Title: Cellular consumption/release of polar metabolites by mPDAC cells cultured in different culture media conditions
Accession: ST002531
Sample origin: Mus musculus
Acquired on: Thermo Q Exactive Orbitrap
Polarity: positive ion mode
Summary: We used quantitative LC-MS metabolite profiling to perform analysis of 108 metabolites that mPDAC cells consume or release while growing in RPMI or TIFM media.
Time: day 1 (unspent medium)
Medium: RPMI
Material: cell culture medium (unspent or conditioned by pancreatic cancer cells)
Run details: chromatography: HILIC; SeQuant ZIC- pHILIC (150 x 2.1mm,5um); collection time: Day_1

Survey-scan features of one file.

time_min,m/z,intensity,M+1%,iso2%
14.97,553.933,1.3e5,-,-
14.97,211.764,8.1e4,-,-
14.97,279.160,7.3e4,-,-
14.99,175.085,3.2e5,-,-
14.99,424.006,1.1e5,-,-
14.99,95.061,1.0e5,-,-
14.99,297.218,8.0e4,-,-
14.99,383.219,6.8e4,-,-
14.99,94.786,6.6e4,-,-
14.99,89.217,5.5e4,-,-
15.01,175.153,3.5e5,-,-
15.01,134.081,1.0e5,-,-
15.03,94.340,6.1e4,-,-
15.03,115.618,6.0e4,-,-
15.03,98.834,4.6e4,-,-
15.03,103.912,4.2e4,-,-
15.05,132.102,1.6e5,-,-
15.05,229.200,1.1e5,-,-
15.05,168.124,8.3e4,-,-
15.05,98.827,4.3e4,-,-
15.07,150.225,5.3e4,-,-
15.07,88.796,4.5e4,-,-
15.09,214.100,9.3e4,-,-
15.09,179.951,5.2e4,-,-
15.11,230.140,1.1e5,-,-
15.11,662.517,7.4e4,-,-
15.11,144.102,4.7e4,-,-
15.11,92.482,4.5e4,-,-
15.13,177.127,1.3e5,-,-
15.13,391.962,7.8e4,-,-
15.13,271.363,4.9e4,-,-
15.13,142.087,4.6e4,-,-
15.15,175.086,1.6e5,-,-
15.15,553.962,9.6e4,-,-
15.15,129.114,6.3e4,-,-
15.15,159.613,5.9e4,-,-
15.15,250.988,5.6e4,-,-
15.17,440.385,5.2e4,-,-
15.17,189.135,4.1e4,-,-
15.19,208.134,5.3e4,-,-
15.19,201.088,5.0e4,-,-
15.19,419.316,4.1e4,-,-
15.19,98.843,4.1e4,-,-
15.21,164.930,8.1e4,-,-
15.21,433.242,7.2e4,-,-
15.21,174.113,6.4e4,-,-
15.21,668.735,5.9e4,-,-
15.21,469.811,4.8e4,-,-
15.23,181.148,1.2e5,-,-
15.23,138.055,4.5e4,-,-
15.23,350.412,4.3e4,-,-
15.25,159.557,8.7e4,-,-
15.25,335.091,6.7e4,-,-
15.27,553.932,5.6e4,-,-
15.27,523.456,5.0e4,-,-
15.29,133.061,4.5e4,-,-
15.29,274.937,4.4e4,-,-
15.29,278.904,4.4e4,-,-
15.31,199.108,5.1e4,-,-
15.31,344.229,5.0e4,-,-
15.35,175.112,5.0e5,-,-
15.35,151.097,6.5e4,-,-
15.37,386.208,5.4e4,-,-
15.37,169.098,5.2e4,-,-
15.37,252.110,4.0e4,-,-
15.41,175.086,6.1e4,-,-
15.41,245.150,4.6e4,-,-
15.41,662.516,4.3e4,-,-
15.43,259.171,9.6e4,-,-
15.43,212.106,7.5e4,-,-
15.43,244.934,4.4e4,-,-
15.47,138.114,1.1e5,-,-
15.47,175.139,8.2e4,-,-
15.49,212.085,7.5e4,-,-
15.49,181.131,5.6e4,-,-
15.49,424.129,4.9e4,-,-
15.57,194.154,4.2e4,-,-
15.61,104.067,4.6e4,-,-
15.65,214.181,4.4e4,-,-
15.65,156.102,4.0e4,-,-
15.67,424.097,4.5e4,-,-
15.67,438.380,4.3e4,-,-
15.69,175.141,5.9e4,-,-
15.75,212.106,7.2e4,-,-
15.85,262.889,8.5e4,-,-
15.85,279.915,4.8e4,-,-
15.89,257.933,2.1e5,-,-
15.89,284.871,6.5e4,-,-
15.89,274.937,4.2e4,-,-
15.93,274.960,8.2e4,-,-
15.93,337.900,5.4e4,-,-
15.93,325.897,4.1e4,-,-
15.95,338.176,5.7e4,-,-
15.95,70.065,5.6e4,-,-
16.03,145.109,8.8e4,-,-
16.16,212.105,6.3e4,-,-
